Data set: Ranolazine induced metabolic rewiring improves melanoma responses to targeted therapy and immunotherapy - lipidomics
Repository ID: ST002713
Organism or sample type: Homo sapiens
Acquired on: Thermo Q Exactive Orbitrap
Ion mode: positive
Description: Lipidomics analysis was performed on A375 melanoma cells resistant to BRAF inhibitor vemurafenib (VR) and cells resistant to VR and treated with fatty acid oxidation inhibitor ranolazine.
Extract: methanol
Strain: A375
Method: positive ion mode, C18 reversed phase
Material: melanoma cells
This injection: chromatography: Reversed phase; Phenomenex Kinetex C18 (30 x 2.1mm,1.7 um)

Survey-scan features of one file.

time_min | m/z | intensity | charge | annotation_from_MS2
0.31 | 206.0552 | 1.5e6 | - |
0.31 | 384.8321 | 1.5e6 | - |
0.31 | 328.9361 | 1.3e6 | - |
0.31 | 678.9303 | 1.2e6 | - |
0.31 | 492.9420 | 1.1e6 | - |
0.31 | 456.9649 | 1.1e6 | - |
0.31 | 538.9683 | 1.0e6 | - |
0.31 | 374.9621 | 8.9e5 | - |
0.31 | 366.8916 | 8.8e5 | - |
0.31 | 146.0188 | 8.5e5 | - |
0.31 | 254.9826 | 8.2e5 | - |
0.31 | 410.8732 | 8.1e5 | - |
0.31 | 426.9304 | 7.8e5 | - |
0.31 | 550.9001 | 7.3e5 | - |
0.31 | 620.9713 | 6.6e5 | - |
0.31 | 760.9339 | 6.6e5 | - |
0.31 | 202.9432 | 6.2e5 | - |
0.31 | 492.8770 | 6.2e5 | - |
0.31 | 574.8801 | 5.7e5 | - |
0.31 | 300.9461 | 5.5e5 | - |
0.31 | 574.9442 | 5.5e5 | - |
0.31 | 390.9935 | 5.5e5 | - |
0.31 | 388.8739 | 5.3e5 | - |
0.31 | 366.9500 | 5.0e5 | - |
0.31 | 366.8259 | 4.6e5 | - |
0.31 | 320.8003 | 4.5e5 | - |
0.31 | 418.9887 | 4.3e5 | - |
0.31 | 231.6493 | 4.1e5 | - |
0.31 | 424.8510 | 4.1e5 | - |
0.31 | 446.8331 | 3.9e5 | - |
0.31 | 262.8417 | 3.7e5 | - |
0.31 | 506.8543 | 3.6e5 | - |
0.31 | 559.0325 | 3.5e5 | - |
0.31 | 702.9749 | 3.3e5 | - |
0.33 | 397.1044 | 3.3e8 | 1 |
0.33 | 381.1304 | 2.2e8 | 1 |
0.33 | 755.2454 | 1.3e7 | 1 |
0.33 | 739.2715 | 1.1e7 | 1 |
0.33 | 284.8886 | 3.6e6 | - |
0.33 | 463.1333 | 3.4e6 | - |
0.33 | 498.2459 | 1.0e6 | - |
0.33 | 512.2613 | 7.5e5 | - |
0.33 | 127.9229 | 7.1e5 | - |
0.33 | 485.1153 | 7.0e5 | - |
0.33 | 300.8625 | 6.4e5 | - |
0.33 | 567.1183 | 4.9e5 | - |
0.33 | 545.1365 | 4.7e5 | - |
0.33 | 144.9273 | 4.6e5 | - |
0.33 | 441.0851 | 4.2e5 | - |
0.33 | 627.1395 | 3.3e5 | - |
0.33 | 470.8763 | 3.2e5 | - |
0.33 | 380.8033 | 3.0e5 | - |
0.33 | 145.0495 | 2.9e5 | - |
0.35 | 359.1485 | 1.6e8 | 1 | C20H23O6+
0.35 | 376.1752 | 6.4e7 | 1 | C20H26NO6+
0.35 | 341.1381 | 7.7e6 | 1 | C20H21O5+
0.35 | 253.1067 | 7.0e6 | 1 | C13H17O5+
0.35 | 267.0861 | 3.1e6 | 1 | C13H15O6+
0.35 | 251.0911 | 3.1e6 | 1 | C13H15O5+
0.35 | 147.0651 | 2.5e6 | 1 | C6H11O4+
0.35 | 439.0888 | 1.5e6 | - |
0.35 | 249.0756 | 1.2e6 | - |
0.35 | 403.1117 | 5.9e5 | - |
0.35 | 129.0546 | 3.8e5 | - |
0.37 | 417.2015 | 6.7e7 | 1 |
0.39 | 446.2532 | 1.8e6 | 1 |
0.39 | 404.2067 | 8.7e5 | - |
0.39 | 390.1910 | 5.9e5 | - |
0.39 | 432.2383 | 4.8e5 | 1 |
0.43 | 587.3485 | 4.1e5 | 1 |
0.43 | 565.3669 | 3.8e5 | - |
0.45 | 301.1410 | 8.9e5 | - |
0.53 | 354.2853 | 5.5e5 | 1 | C17H40NO6+
0.55 | 154.1203 | 7.4e5 | 1 |
0.55 | 140.1047 | 7.4e5 | 1 |
0.62 | 228.2689 | 2.9e6 | 1 |
0.99 | 505.2341 | 1.0e6 | 1 |
1.12 | 256.3001 | 2.1e6 | 1 | C17H38N+
1.40 | 355.2847 | 1.8e6 | 1 |
1.40 | 373.2954 | 3.5e5 | 1 |
1.46 | 282.2795 | 1.0e6 | 1 |
1.46 | 300.2902 | 5.1e5 | 1 |
1.51 | 496.3405 | 2.3e6 | 1 |
1.51 | 284.3316 | 4.9e5 | 1 |
1.55 | 454.2935 | 3.6e5 | 1 |
1.57 | 522.3564 | 9.7e5 | 1 | C26H53NO7P+
1.59 | 480.3456 | 3.2e5 | 1 | C24H51NO6P+
1.59 | 434.3400 | 3.0e5 | 1 |
1.61 | 325.2354 | 2.2e6 | 1 |
1.61 | 285.2428 | 1.5e6 | 1 |
1.61 | 303.2534 | 9.5e5 | 1 | MG 14:0, C17H34O4 [M+H]+
1.61 | 480.3095 | 4.1e5 | 1 | LPE 18:1, C23H46NO7P [M+H]+
1.64 | 422.3118 | 5.8e5 | 1 |
1.64 | 482.3615 | 3.8e5 | 1 |
1.68 | 438.2987 | 8.5e5 | 1 |
1.68 | 336.3265 | 3.0e5 | 1 | C22H42NO+
1.81 | 524.3720 | 1.4e6 | 1 | LPC 18:0, C26H54NO7P [M+H]+
1.85 | 482.3250 | 1.5e6 | 1 |
1.90 | 508.3768 | 3.3e5 | 1 |
1.92 | 313.2736 | 7.5e7 | 1 | C19H37O3+
1.92 | 331.2842 | 5.6e7 | 1 |
1.92 | 348.3110 | 9.8e6 | 1 |
1.92 | 369.2401 | 5.2e6 | 1 |
1.92 | 239.2369 | 3.4e6 | 1 | C16H31O+
1.92 | 257.2474 | 2.4e6 | 1 |
1.92 | 221.2265 | 5.4e5 | - |
1.92 | 142.4261 | 4.0e5 | - |
1.92 | 394.2225 | 3.6e5 | - |
1.92 | 184.0734 | 3.4e5 | - | C5H15NO4P+
1.92 | 797.4850 | 3.1e5 | - |
1.94 | 353.2661 | 1.5e8 | 1 |
1.94 | 683.5432 | 1.0e7 | 1 |
1.94 | 727.6006 | 4.9e6 | 1 |
1.94 | 691.5293 | 2.6e6 | 1 |
1.94 | 299.2945 | 1.7e6 | 1 |
1.94 | 317.3050 | 1.6e6 | 1 |
1.94 | 126.2383 | 1.3e6 | - |
1.94 | 726.6039 | 1.1e6 | - |
1.94 | 686.5747 | 1.1e6 | 1 |
1.94 | 690.5328 | 6.0e5 | - |
1.94 | 159.7422 | 4.5e5 | - |
1.94 | 707.5031 | 4.3e5 | 1 |
1.94 | 762.5033 | 3.1e5 | - |
1.94 | 413.2758 | 3.0e5 | 1 |
1.96 | 466.3296 | 9.0e5 | 1 |
2.04 | 379.2820 | 1.4e6 | 1 |
2.04 | 357.2999 | 5.8e5 | - | C21H41O4+
2.04 | 339.2897 | 3.8e5 | - | C21H39O3+
2.04 | 435.2701 | 3.6e5 | 1 |
2.04 | 265.2528 | 2.9e5 | - |
2.06 | 367.2822 | 7.4e5 | - |
2.11 | 444.3800 | 6.2e5 | 1 |
2.15 | 755.6316 | 8.0e5 | 1 |
2.17 | 627.4005 | 1.7e6 | 1 |
2.17 | 711.5744 | 4.3e5 | - |
2.17 | 586.3744 | 4.2e5 | - |
2.17 | 395.3888 | 3.1e5 | 1 |
2.19 | 381.2974 | 1.1e8 | 1 |
2.19 | 341.3051 | 3.6e7 | 1 | C21H41O3+
2.19 | 359.3155 | 3.5e7 | 1 |
2.19 | 739.6056 | 8.6e6 | 1 |
2.19 | 376.3424 | 6.9e6 | 1 | C21H46NO4+
2.19 | 397.2715 | 4.8e6 | 1 |
2.19 | 783.6634 | 3.1e6 | 1 |
2.19 | 249.2536 | 3.0e6 | 1 |
2.19 | 235.2381 | 2.2e6 | 1 |
2.19 | 267.2682 | 2.2e6 | 1 | C18H35O+
2.19 | 747.5919 | 1.6e6 | 1 |
2.19 | 263.2694 | 1.5e6 | - |
2.19 | 285.2788 | 1.3e6 | 1 | C18H37O2+
2.19 | 327.3258 | 1.2e6 | - |
2.19 | 345.3364 | 1.1e6 | 1 |
2.19 | 401.3413 | 1.1e6 | - |
2.19 | 782.6666 | 7.1e5 | - |
2.19 | 746.5952 | 3.5e5 | - |
2.19 | 743.6405 | 3.4e5 | - |
2.19 | 221.2225 | 3.0e5 | - |
2.19 | 134.4868 | 2.9e5 | - |
2.30 | 391.2843 | 5.0e7 | 1 |
2.30 | 149.0235 | 1.3e7 | 1 |
2.30 | 413.2663 | 9.4e6 | 1 |
2.30 | 449.3377 | 8.1e6 | 1 |
2.30 | 279.1593 | 5.4e6 | 1 |
2.30 | 209.0810 | 4.1e6 | 1 |
2.30 | 191.0704 | 3.5e6 | 1 | C11H11O3+
2.30 | 478.3895 | 3.4e6 | 1 |
2.30 | 167.0340 | 2.1e6 | 1 |
2.30 | 429.2405 | 1.7e6 | 1 |
2.30 | 803.5434 | 1.3e6 | 1 |
2.30 | 436.3423 | 6.8e5 | 1 |
2.30 | 464.3737 | 6.5e5 | 1 |
2.30 | 492.4051 | 6.5e5 | 1 |
2.30 | 771.5745 | 5.5e5 | 1 |
2.30 | 261.1487 | 4.2e5 | - |
2.30 | 422.3266 | 3.4e5 | - |
2.30 | 190.0500 | 3.3e5 | - |
2.34 | 371.3159 | 3.8e6 | 1 | Di(2-ethylhexyl) adipate, C22H42O4 [M+H]+
2.34 | 259.1906 | 3.7e5 | - |
2.38 | 655.4317 | 5.0e7 | 1 |
2.38 | 614.4054 | 1.7e7 | 1 |
2.38 | 684.4834 | 2.2e6 | 1 |
2.38 | 597.3789 | 1.7e6 | 1 |
2.38 | 619.3610 | 8.1e5 | 1 |
2.38 | 491.3368 | 4.4e5 | - |
2.38 | 670.4684 | 4.3e5 | - |
2.38 | 714.4946 | 4.2e5 | - |
2.38 | 635.3347 | 4.2e5 | 1 |
2.40 | 409.3291 | 1.6e6 | 1 |
2.40 | 734.4969 | 7.3e5 | - | PS 32:1, C38H72NO10P [M+H]+
2.40 | 549.4880 | 5.0e5 | 1 |
2.40 | 387.3472 | 3.6e5 | - |
2.42 | 338.3419 | 4.2e6 | 1 | FA 22:1 amide, C22H43NO [M+H]+
2.42 | 149.0234 | 3.2e6 | - |
2.42 | 575.5037 | 9.5e5 | 1 |
2.42 | 599.5039 | 8.4e5 | 1 |
2.42 | 760.5128 | 6.9e5 | 1 | PS 34:2, C40H74NO10P [M+H]+
2.42 | 876.5599 | 6.4e5 | 1 |
2.42 | 852.5602 | 4.5e5 | - | PI 34:2, C43H79O13P [M+NH4]+
2.42 | 835.5327 | 3.4e5 | - | C43H79O13P [M+H]+
2.46 | 132.1384 | 7.9e6 | - |
2.46 | 902.5754 | 2.4e6 | 1 | PI 38:5, C47H81O13P [M+NH4]+
2.46 | 625.5194 | 2.4e6 | 1 | C41H70O5 [M+H-H2O]+
2.46 | 885.5486 | 8.8e5 | 1 | C47H81O13P [M+H]+
2.46 | 601.5192 | 5.5e5 | 1 |
2.46 | 907.5309 | 4.0e5 | 1 |
2.46 | 878.5743 | 3.9e5 | 1 |
2.46 | 810.5277 | 3.8e5 | 1 |
2.46 | 1181.7527 | 3.6e5 | 1 |
2.46 | 748.5128 | 3.3e5 | - | C39H74NO10P [M+H]+
2.49 | 786.5280 | 3.7e5 | 1 |
2.49 | 419.3157 | 3.2e5 | 1 | C26H43O4+
2.49 | 613.5191 | 2.9e5 | - |
2.51 | 675.5438 | 3.1e6 | 1 | SM 32:1;O2, C37H75N2O6P [M+H]+
2.51 | 854.5752 | 1.6e6 | 1 | PI 34:1, C43H81O13P [M+NH4]+
2.51 | 339.2896 | 6.1e5 | 1 |
2.51 | 859.5315 | 3.5e5 | 1 |
2.53 | 678.5069 | 9.7e6 | 1 | C36H72NO8P [M+H]+
2.53 | 762.5279 | 6.0e6 | 1 | PS 34:1, C40H76NO10P [M+H]+
2.53 | 577.5193 | 4.1e6 | 1 | C37H69O4+
2.53 | 736.5598 | 5.5e5 | 1 |
2.53 | 928.5906 | 5.0e5 | 1 |
2.55 | 683.4629 | 5.1e7 | 1 |
2.55 | 642.4366 | 1.5e7 | 1 | C38H60NO7+
2.55 | 627.5348 | 7.2e6 | 1 |
2.55 | 904.5906 | 6.6e6 | 1 |
2.55 | 701.5590 | 5.4e6 | 1 | SM 34:2;O2, C39H77N2O6P [M+H]+
2.55 | 788.5435 | 3.6e6 | 1 |
2.55 | 836.5435 | 3.5e6 | 1 | PS 40:6, C46H78NO10P [M+H]+
2.55 | 603.5349 | 3.0e6 | 1 | C39H71O4+
2.55 | 712.5144 | 3.0e6 | 1 |
2.55 | 887.5639 | 2.8e6 | 1 |
2.55 | 880.5907 | 1.9e6 | 1 | PI 36:2, C45H83O13P [M+NH4]+
2.55 | 742.5248 | 1.3e6 | 1 |
2.55 | 625.4102 | 1.3e6 | 1 |
2.55 | 766.5597 | 9.7e5 | 1 | PG 34:1, C40H77O10P [M+NH4]+
2.55 | 863.5643 | 9.7e5 | 1 |
2.55 | 651.5349 | 5.6e5 | 1 |
2.55 | 909.5465 | 4.8e5 | 1 |
2.55 | 698.4994 | 4.7e5 | 1 |
2.55 | 749.5318 | 3.5e5 | - |
2.55 | 519.3683 | 3.3e5 | 1 |
2.57 | 704.5223 | 1.3e7 | 1 |
2.57 | 838.5575 | 3.4e6 | 1 |
2.57 | 812.5432 | 8.3e5 | 1 |
2.57 | 762.5747 | 7.9e5 | 1 |
2.57 | 653.5505 | 7.5e5 | 1 |
2.57 | 930.6057 | 6.3e5 | 1 |
2.59 | 689.5592 | 2.9e6 | 1 |
2.59 | 776.5439 | 1.1e6 | 1 |
2.59 | 551.5036 | 4.4e5 | - | C35H67O4+
2.59 | 591.5349 | 3.9e5 | 1 |
2.61 | 730.5379 | 7.4e6 | 1 | PC 32:2, C40H76NO8P [M+H]+
2.61 | 692.5225 | 2.5e6 | 1 | PC 29:0, C37H74NO8P [M+H]+
2.61 | 629.5506 | 1.4e6 | 1 |
2.61 | 906.6024 | 1.2e6 | 1 |
2.61 | 804.5523 | 1.1e6 | 1 |
2.61 | 814.5585 | 1.0e6 | 1 |
2.61 | 801.5519 | 5.7e5 | 1 |
2.61 | 842.5787 | 5.1e5 | - |
2.61 | 889.5763 | 5.0e5 | 1 |
2.61 | 723.4869 | 3.4e5 | 1 |
2.61 | 579.5350 | 3.4e5 | 1 |
2.61 | 429.3726 | 3.2e5 | - |
2.63 | 605.5502 | 4.2e6 | 1 |
2.63 | 882.6057 | 1.7e6 | 1 | PI 36:1, C45H85O13P [M+NH4]+
2.63 | 865.5794 | 9.9e5 | 1 |
2.63 | 447.3468 | 5.8e5 | 1 |
2.66 | 790.5588 | 1.2e7 | 1 |
2.66 | 756.5532 | 5.3e6 | 1 |
2.66 | 718.5377 | 5.2e6 | 1 |
2.66 | 780.5527 | 4.8e6 | 1 |
2.66 | 838.6057 | 7.3e5 | 1 |
2.66 | 776.5877 | 5.8e5 | - |
2.66 | 840.5691 | 5.6e5 | 1 |
2.66 | 655.5655 | 3.3e5 | 1 |
2.66 | 932.6206 | 3.0e5 | 1 |
2.68 | 706.5375 | 4.2e7 | 1 | PC 30:0, C38H76NO8P [M+H]+
2.68 | 703.5745 | 3.3e7 | 1 |
2.68 | 764.5904 | 6.2e6 | 1 |
2.68 | 744.5532 | 3.5e6 | 1 | C41H79NO8P+
2.68 | 823.6524 | 1.0e6 | 1 |
2.68 | 728.5210 | 7.9e5 | 1 |
2.68 | 814.6058 | 7.2e5 | 1 |
2.68 | 788.5904 | 5.8e5 | 1 |
2.68 | 802.6055 | 5.4e5 | 1 |
2.68 | 631.5655 | 5.2e5 | 1 |
2.68 | 837.6673 | 5.2e5 | 1 |
2.68 | 816.5732 | 3.8e5 | - |
2.68 | 737.5010 | 3.7e5 | - |
2.68 | 908.6178 | 3.2e5 | 1 |
2.70 | 729.5900 | 3.2e6 | 1 |
2.70 | 738.5061 | 6.6e5 | 1 |
2.70 | 1466.9086 | 4.2e5 | 1 |
2.72 | 732.5529 | 1.4e8 | 1 |
2.72 | 790.6058 | 1.9e7 | 1 |
2.72 | 806.5683 | 1.7e7 | 1 |
2.72 | 1464.0988 | 4.4e6 | 1 |
2.72 | 864.6215 | 2.4e6 | 1 |
2.72 | 754.5355 | 2.3e6 | 1 |
2.72 | 849.6682 | 1.9e6 | 1 |
2.72 | 770.5683 | 1.9e6 | - |
2.72 | 1438.0827 | 1.2e6 | 1 |
2.72 | 863.6836 | 1.0e6 | - |
2.72 | 1263.8294 | 6.3e5 | 1 |
2.72 | 706.5875 | 5.2e5 | 1 |
2.72 | 736.5602 | 4.1e5 | - |
2.72 | 770.5134 | 3.1e5 | 1 |
2.74 | 758.5685 | 1.0e8 | 1 | PC 34:2, C42H80NO8P [M+H]+
2.74 | 782.5685 | 2.2e7 | 1 |
2.74 | 816.6215 | 1.4e7 | 1 |
2.74 | 832.5839 | 1.1e7 | 1 |
2.74 | 720.5532 | 7.3e6 | 1 | PC 31:0, C39H78NO8P [M+H]+
2.74 | 1490.1145 | 3.4e6 | 1 |
2.74 | 840.6212 | 3.3e6 | 1 |
2.74 | 717.5904 | 1.1e6 | - |
2.74 | 778.6059 | 1.0e6 | 1 |
2.76 | 764.5217 | 2.4e6 | 1 | C41H76NNaO8P+
2.76 | 690.5428 | 2.1e6 | 1 |
2.76 | 690.5066 | 2.0e6 | 1 |
2.76 | 890.6370 | 1.5e6 | 1 |
2.76 | 700.5719 | 1.3e6 | - | HexCer 34:1;O2, C40H77NO8 [M+H]+
2.76 | 875.6837 | 1.1e6 | 1 |
2.76 | 830.5680 | 4.9e5 | 1 |
2.78 | 784.5835 | 2.9e7 | 1 |
2.78 | 746.5686 | 2.8e7 | 1 |
2.78 | 808.5833 | 1.9e7 | 1 |
2.78 | 716.5223 | 5.4e6 | 1 | C39H75NO8P+
2.78 | 842.6365 | 4.3e6 | 1 |
2.78 | 804.6215 | 3.9e6 | 1 |
2.78 | 692.5582 | 3.6e6 | 1 | PC O-30:0, C38H78NO7P [M+H]+
2.78 | 740.5222 | 3.1e6 | 1 |
2.78 | 722.5117 | 3.1e6 | 1 | C41H73NO7P+
2.78 | 866.6365 | 3.0e6 | 1 |
2.78 | 892.6514 | 1.0e6 | 1 |
2.78 | 889.6997 | 5.8e5 | 1 |
2.78 | 820.5837 | 5.6e5 | 1 | C47H83NO8P+
2.78 | 901.6990 | 5.5e5 | 1 |
2.80 | 772.5840 | 1.8e7 | 1 |
2.80 | 731.6056 | 7.7e6 | 1 |
2.80 | 716.5583 | 2.5e6 | 1 |
2.80 | 830.6368 | 2.4e6 | 1 |
2.80 | 790.5367 | 1.6e6 | - |
2.80 | 1265.8435 | 1.3e6 | 1 |
2.80 | 1468.9229 | 5.9e5 | 1 |
2.80 | 851.6824 | 4.8e5 | - |
2.82 | 734.5679 | 4.3e7 | 1 |
2.82 | 766.5373 | 6.5e6 | 1 |
2.82 | 742.5370 | 3.6e6 | 1 | C39H78NNaO8P+
2.82 | 792.6212 | 3.4e6 | 1 |
2.82 | 792.5887 | 3.0e6 | 1 |
2.82 | 766.5732 | 1.9e6 | 1 | PC O-36:5, C44H80NO7P [M+H]+
2.82 | 674.5116 | 1.2e6 | 1 |
2.82 | 742.5735 | 1.1e6 | 1 |
2.82 | 1467.1150 | 6.5e5 | 1 |
2.82 | 822.5991 | 5.9e5 | 1 |
2.82 | 826.6420 | 4.4e5 | - |
2.84 | 760.5841 | 2.7e8 | 1 | PC 34:1, C42H82NO8P [M+H]+
2.84 | 818.6371 | 1.3e7 | 1 |
2.84 | 748.5275 | 8.4e6 | 1 |
2.84 | 768.5887 | 3.9e6 | 1 |
2.84 | 1494.1454 | 2.0e6 | 1 |
2.84 | 1492.1285 | 1.8e6 | 1 |
2.84 | 877.6997 | 1.3e6 | 1 |
2.84 | 1484.1030 | 1.1e6 | 1 |
2.84 | 891.7142 | 9.1e5 | 1 |
2.84 | 798.5407 | 5.5e5 | - |
2.84 | 190.1436 | 4.1e5 | - |
2.86 | 724.5270 | 1.4e7 | 1 |
2.86 | 834.5992 | 6.6e6 | 1 | PC 40:6, C48H84NO8P [M+H]+
2.86 | 794.6041 | 3.1e6 | 1 |
2.86 | 184.0732 | 1.6e6 | 1 | C5H15NO4P+
2.86 | 774.5422 | 1.4e6 | 1 |
2.86 | 798.5981 | 1.2e6 | 1 | C45H85NO8P+
2.86 | 700.5278 | 1.1e6 | 1 |
2.86 | 1478.1132 | 9.0e5 | 1 |
2.86 | 536.1654 | 5.4e5 | - |
2.86 | 787.5269 | 4.2e5 | - |
2.89 | 786.5995 | 1.5e8 | 1 |
2.89 | 718.5375 | 2.1e7 | 1 |
2.89 | 810.5992 | 1.4e7 | 1 | PC 38:4, C46H84NO8P [M+H]+
2.89 | 792.5527 | 1.3e7 | 1 |
2.89 | 750.5425 | 1.2e7 | 1 |
2.89 | 844.6529 | 9.2e6 | 1 |
2.89 | 836.6146 | 7.0e6 | 1 |
2.89 | 749.5857 | 2.2e6 | 1 |
2.89 | 728.6033 | 1.2e6 | 1 | HexCer 36:1;O2, C42H81NO8 [M+H]+
2.89 | 577.5179 | 1.1e6 | 1 |
2.89 | 868.6511 | 1.0e6 | 1 |
2.89 | 903.7159 | 9.4e5 | 1 |
2.89 | 733.5917 | 7.2e5 | - |
2.89 | 917.7320 | 6.1e5 | 1 |
2.89 | 894.6666 | 5.6e5 | 1 |
2.89 | 846.6202 | 4.8e5 | - |
2.89 | 860.6159 | 4.7e5 | 1 |
2.89 | 787.6784 | 4.6e5 | - |
2.89 | 1468.0642 | 3.1e5 | 1 |
2.89 | 710.5920 | 3.0e5 | - |
2.91 | 744.5532 | 3.2e7 | 1 |
2.91 | 768.5533 | 2.4e7 | 1 |
2.91 | 774.5996 | 2.0e7 | 1 |
